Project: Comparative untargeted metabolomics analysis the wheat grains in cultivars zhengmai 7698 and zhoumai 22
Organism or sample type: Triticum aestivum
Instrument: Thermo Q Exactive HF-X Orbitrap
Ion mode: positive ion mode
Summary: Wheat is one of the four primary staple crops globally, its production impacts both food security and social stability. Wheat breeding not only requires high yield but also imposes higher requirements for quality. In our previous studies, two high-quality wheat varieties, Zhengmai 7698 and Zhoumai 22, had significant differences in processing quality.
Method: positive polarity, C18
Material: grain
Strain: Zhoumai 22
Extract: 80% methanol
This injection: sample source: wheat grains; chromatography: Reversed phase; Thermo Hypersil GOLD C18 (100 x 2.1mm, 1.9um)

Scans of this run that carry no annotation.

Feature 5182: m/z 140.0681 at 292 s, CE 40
54.365(969)
57.186(1000)
58.861(907)
60.097(925)
65.027(872)
79.065(880)

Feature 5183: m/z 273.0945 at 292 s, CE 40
70.066(14)
72.081(19)
79.054(6)
81.070(7)
84.960(11)
93.070(7)
98.061(7)
115.936(6)
116.071(6)
121.065(7)
130.086(8)
153.070(7)
173.908(7)
181.066(10)
185.071(12)
200.001(6)
201.066(10)
202.913(15)
227.234(6)
255.170(15)
258.902(17)
273.094(1000)

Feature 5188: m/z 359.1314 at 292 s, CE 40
70.066(62)
72.081(40)
84.081(31)
84.960(38)
86.097(46)
110.975(22)
111.055(36)
130.050(28)
132.045(190)
134.060(56)
147.076(44)
151.062(103)
164.071(23)
183.009(49)
185.165(22)
194.067(49)
201.019(124)
202.098(21)
214.223(190)
214.249(60)
216.123(21)
229.012(33)
242.092(48)
257.104(41)
259.119(113)
284.114(66)
300.950(66)
302.124(124)
327.049(88)
327.120(30)
345.060(30)
345.130(1000)
345.179(40)
346.133(85)
359.130(888)

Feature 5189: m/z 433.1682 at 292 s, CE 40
61.930(14)
70.066(24)
81.034(22)
84.045(14)
85.029(25)
86.097(19)
97.029(18)
106.029(16)
110.060(24)
124.039(35)
127.039(40)
152.071(29)
162.024(16)
178.072(14)
205.776(15)
289.242(18)
300.958(42)
387.033(20)
401.137(22)
433.168(1000)

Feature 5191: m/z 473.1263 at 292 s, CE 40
70.066(42)
111.055(25)
124.039(25)
132.044(178)
134.060(35)
151.061(67)
194.068(48)
213.845(25)
213.882(94)
213.921(59)
230.094(20)
242.093(38)
257.104(39)
259.119(106)
284.113(95)
300.979(27)
302.125(113)
327.118(40)
333.084(26)
345.130(1000)
345.173(22)
347.093(104)
455.236(25)
473.125(682)

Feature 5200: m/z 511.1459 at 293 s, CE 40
70.065(20)
74.907(18)
158.923(21)
158.998(26)
205.829(24)
219.015(24)
267.113(23)
300.944(23)
300.979(39)
305.080(19)
331.087(19)
365.105(48)
447.026(19)
447.147(21)
469.350(24)
493.134(74)
511.144(1000)

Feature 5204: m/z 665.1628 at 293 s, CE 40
72.016(33)
98.975(65)
206.142(26)
219.018(87)
237.028(67)
261.027(59)
279.038(75)
300.939(47)
300.980(135)
302.854(31)
525.113(50)
546.592(29)
665.167(1000)

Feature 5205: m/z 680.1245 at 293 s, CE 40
62.891(70)
106.102(90)
141.051(79)
158.974(77)
161.962(76)
186.969(68)
188.077(71)
201.038(194)
203.053(80)
211.977(146)
214.056(224)
214.082(1000)
234.991(156)
277.001(157)
300.952(273)
319.100(113)
347.094(389)
348.098(285)
356.019(396)
363.089(111)
364.095(88)
365.104(244)
366.110(263)
378.027(156)
396.074(75)
422.134(97)
433.815(72)
461.329(74)
494.157(155)
510.154(219)

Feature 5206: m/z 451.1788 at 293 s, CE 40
70.066(7)
98.975(8)
127.039(13)
168.817(5)
201.022(6)
289.124(22)
289.216(5)
300.968(14)
347.096(8)
451.179(1000)

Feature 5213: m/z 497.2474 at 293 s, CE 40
70.066(34)
84.081(40)
97.029(28)
98.976(38)
99.043(26)
127.039(26)
170.948(28)
186.031(28)
213.765(86)
213.799(32)
236.990(40)
279.128(43)
300.974(61)
308.010(30)
335.064(38)
365.157(44)
368.118(33)
386.409(28)
444.918(34)
479.234(97)
497.245(1000)

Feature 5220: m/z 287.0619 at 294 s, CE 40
81.034(28)
87.977(1000)
113.021(36)
124.040(61)
125.043(51)
171.015(20)
175.039(39)
203.034(47)
216.142(43)
216.169(59)
222.074(57)
287.060(900)

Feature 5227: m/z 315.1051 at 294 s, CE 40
70.066(13)
85.029(6)
89.060(12)
90.064(6)
135.065(6)
153.053(9)
185.042(9)
218.794(8)
218.821(8)
283.126(7)
300.964(5)
302.125(7)
304.160(6)
315.105(1000)

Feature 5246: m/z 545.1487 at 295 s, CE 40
70.066(33)
119.074(27)
179.923(24)
220.123(27)
300.954(49)
318.358(28)
347.094(510)
411.179(30)
443.395(34)
471.397(33)
545.146(1000)

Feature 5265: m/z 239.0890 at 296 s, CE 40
56.965(53)
58.066(40)
67.055(39)
70.066(48)
74.060(48)
79.055(58)
81.071(68)
84.081(53)
84.960(77)
109.065(50)
109.101(56)
113.035(52)
123.044(61)
124.039(47)
136.076(101)
148.076(94)
151.039(93)
165.055(68)
176.072(60)
194.081(62)
197.081(42)
204.066(70)
222.077(66)
224.929(51)
225.007(51)
239.088(1000)

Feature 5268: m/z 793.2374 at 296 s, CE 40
126.050(178)
208.227(203)
300.955(736)
408.996(190)
488.674(225)
709.440(191)
793.235(1000)

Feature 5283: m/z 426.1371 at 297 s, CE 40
70.066(32)
79.056(9)
84.044(12)
84.081(14)
98.976(19)
152.882(10)
158.997(15)
182.996(10)
201.008(11)
276.145(12)
281.023(10)
300.945(14)
300.980(22)
307.810(10)
426.136(1000)

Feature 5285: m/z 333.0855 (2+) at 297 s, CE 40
69.034(126)
83.050(86)
84.081(159)
85.029(160)
86.097(87)
97.029(123)
98.976(177)
109.029(93)
127.039(99)
139.085(84)
153.053(109)
158.997(117)
164.024(86)
170.035(89)
171.063(925)
182.034(156)
185.042(155)
201.008(81)
202.070(489)
203.053(281)
212.045(100)
214.754(91)
214.779(364)
219.018(215)
234.991(132)
236.044(348)
242.055(257)
252.056(189)
254.057(87)
263.059(157)
271.116(140)
272.975(101)
287.110(1000)
300.972(155)
318.980(296)
333.083(699)

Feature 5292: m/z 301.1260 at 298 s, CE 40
70.066(8)
170.060(25)
187.086(9)
204.063(10)
213.957(36)
213.983(17)
285.090(5)
286.047(8)
301.125(1000)

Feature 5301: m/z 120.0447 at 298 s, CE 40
79.887(193)
80.972(173)
103.055(1000)

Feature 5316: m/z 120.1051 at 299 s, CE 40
62.436(315)
62.440(332)
68.422(195)
87.430(221)
88.824(214)
93.070(376)
103.054(1000)

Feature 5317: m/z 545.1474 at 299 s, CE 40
66.010(23)
70.065(27)
185.041(31)
239.953(21)
259.079(32)
267.921(21)
300.983(39)
347.094(392)
383.044(24)
545.145(1000)

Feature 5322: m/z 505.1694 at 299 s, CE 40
52.927(363)
64.066(398)
70.066(864)
85.029(547)
92.996(466)
124.039(461)
146.937(451)
175.037(948)
178.980(398)
181.050(837)
227.768(435)
300.967(1000)
343.103(525)

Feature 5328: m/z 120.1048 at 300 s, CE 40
50.811(248)
52.510(262)
62.405(520)
70.625(271)
103.055(1000)

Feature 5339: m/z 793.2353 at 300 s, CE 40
71.015(54)
120.081(67)
205.977(56)
214.217(819)
300.951(187)
363.087(54)
365.102(72)
376.959(55)
691.058(54)
731.234(79)
793.234(1000)

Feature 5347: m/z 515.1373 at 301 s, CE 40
70.066(17)
84.081(32)
85.029(15)
124.039(9)
127.123(13)
203.054(22)
259.079(27)
300.962(9)
347.095(387)
353.122(8)
515.134(1000)

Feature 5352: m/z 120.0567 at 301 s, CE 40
62.473(441)
103.055(1000)

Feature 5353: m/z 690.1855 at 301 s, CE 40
56.032(56)
84.081(65)
300.962(324)
305.089(62)
347.093(138)
363.088(72)
365.104(166)
407.109(87)
421.132(88)
509.146(197)
527.163(91)
649.251(56)
690.182(1000)

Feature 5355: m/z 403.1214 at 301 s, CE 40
69.034(25)
70.066(57)
72.081(32)
81.034(19)
84.045(18)
84.081(28)
85.029(22)
86.096(31)
98.976(36)
101.034(24)
106.029(57)
109.029(21)
112.037(39)
124.039(59)
153.052(36)
171.063(44)
177.054(18)
202.092(24)
217.792(57)
217.818(80)
224.090(61)
235.028(30)
241.097(17)
242.072(30)
242.100(531)
253.038(22)
259.079(43)
268.081(43)
287.110(861)
300.969(28)
333.116(219)
341.121(120)
343.099(65)
375.045(23)
403.121(1000)

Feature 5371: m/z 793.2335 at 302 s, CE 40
59.943(74)
79.901(72)
132.946(72)
300.963(269)
347.095(113)
365.104(138)
466.007(80)
647.757(90)
793.232(1000)

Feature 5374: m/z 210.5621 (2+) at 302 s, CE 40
70.066(91)
90.055(382)
91.055(103)
93.071(86)
95.049(56)
97.029(65)
98.976(117)
103.054(67)
105.070(83)
121.029(233)
121.065(145)
123.044(66)
124.076(73)
128.003(53)
137.060(103)
149.060(297)
151.039(81)
151.075(55)
161.046(240)
164.071(60)
164.107(179)
165.019(134)
165.054(65)
167.070(1000)
179.035(63)
181.086(401)
192.030(95)
192.067(61)
194.037(153)
196.566(95)
210.563(810)
218.369(103)
219.018(144)
237.029(114)
303.076(131)
321.086(131)

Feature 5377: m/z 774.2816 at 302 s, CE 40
73.892(93)
105.885(111)
120.081(1000)
166.087(625)
202.966(101)
243.821(117)
300.951(398)
441.333(114)

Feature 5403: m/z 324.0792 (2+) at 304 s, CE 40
55.055(138)
70.066(111)
73.029(55)
83.050(59)
85.029(82)
97.029(89)
98.976(152)
100.076(50)
104.992(72)
109.028(72)
110.071(55)
110.975(53)
127.039(85)
128.071(210)
130.097(81)
131.130(51)
158.996(69)
162.055(48)
163.039(109)
177.055(82)
178.059(76)
182.033(104)
193.049(46)
201.007(52)
202.049(59)
213.434(460)
219.018(76)
223.055(80)
252.057(248)
252.559(52)
293.078(1000)
293.580(283)
296.044(47)
300.960(112)
315.072(50)
324.076(560)

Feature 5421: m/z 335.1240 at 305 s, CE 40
70.066(355)
112.087(86)
116.071(181)
136.076(202)
138.055(67)
152.071(64)
154.050(71)
155.071(71)
181.050(79)
193.098(63)
198.092(113)
212.071(67)
215.117(59)
226.087(181)
229.098(131)
234.991(177)
239.082(80)
240.089(142)
241.097(64)
242.105(66)
243.113(140)
244.100(146)
254.082(65)
257.093(96)
258.100(85)
271.109(121)
272.091(229)
287.102(64)
289.118(613)
291.017(85)
299.102(165)
300.087(197)
300.963(145)
317.113(786)
318.101(103)
335.123(1000)

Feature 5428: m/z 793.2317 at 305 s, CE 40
214.894(1000)
300.955(289)
347.096(91)
793.230(799)

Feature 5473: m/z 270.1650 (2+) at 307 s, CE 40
58.066(37)
70.066(47)
72.081(52)
84.081(114)
84.960(35)
91.054(40)
98.060(69)
99.044(30)
109.029(37)
112.112(305)
119.050(167)
127.039(47)
129.139(233)
147.044(1000)
148.048(95)
150.068(72)
155.118(134)
163.075(159)
165.092(65)
183.149(141)
191.070(973)
192.073(93)
195.114(38)
204.102(89)
211.144(332)
214.649(155)
229.203(57)
248.128(41)
253.165(39)
254.150(32)
275.176(44)
300.966(39)
319.202(39)
349.260(326)
350.263(61)
393.286(94)

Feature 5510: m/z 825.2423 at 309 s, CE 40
203.052(52)
229.285(36)
233.025(39)
300.961(150)
317.098(75)
358.837(39)
379.096(49)
435.121(42)
541.150(116)
709.642(44)
825.241(1000)

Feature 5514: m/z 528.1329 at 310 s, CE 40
84.018(5)
85.028(6)
95.011(20)
96.018(7)
97.026(7)
113.021(24)
141.051(9)
157.047(7)
167.032(7)
169.048(32)
185.042(42)
186.016(30)
201.038(24)
202.045(8)
203.053(37)
204.062(15)
245.064(9)
259.079(33)
285.092(6)
287.072(12)
300.959(13)
303.104(9)
305.081(15)
319.100(7)
331.100(35)
347.095(234)
348.099(9)
365.105(84)
393.099(24)
408.073(6)
528.129(1000)

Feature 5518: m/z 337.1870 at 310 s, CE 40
60.056(22)
70.066(244)
72.081(73)
91.055(58)
98.060(21)
112.087(115)
114.103(89)
117.033(29)
119.049(177)
120.080(29)
131.129(59)
133.028(14)
136.075(19)
145.028(202)
147.044(174)
149.060(33)
157.039(17)
157.108(17)
175.039(384)
176.043(23)
177.055(365)
178.059(17)
179.071(15)
193.050(23)
204.138(15)
207.065(603)
208.069(34)
218.869(31)
221.056(29)
291.105(20)
300.945(15)
305.161(51)
307.100(15)
308.899(21)
320.160(43)
337.185(1000)

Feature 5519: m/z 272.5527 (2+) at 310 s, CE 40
69.045(32)
98.976(43)
110.072(145)
119.049(114)
126.090(83)
127.098(569)
136.040(25)
147.044(1000)
158.997(23)
164.035(58)
182.034(64)
191.039(56)
213.102(319)
214.084(26)
215.880(33)
219.018(31)
255.124(472)
256.109(24)
279.040(26)

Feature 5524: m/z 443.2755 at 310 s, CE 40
69.070(77)
70.066(399)
71.050(65)
72.081(808)
79.055(93)
81.070(74)
88.076(80)
97.065(66)
105.070(59)
107.049(118)
109.065(75)
124.039(58)
131.085(53)
137.059(61)
145.028(94)
147.044(293)
147.080(60)
177.055(222)
187.075(54)
204.102(71)
218.118(104)
221.129(52)
227.107(56)
235.145(56)
281.149(58)
283.133(69)
300.960(83)
354.206(69)
359.160(52)
371.234(232)
389.243(445)
390.243(53)
407.254(1000)
408.257(122)
425.265(585)
443.280(683)
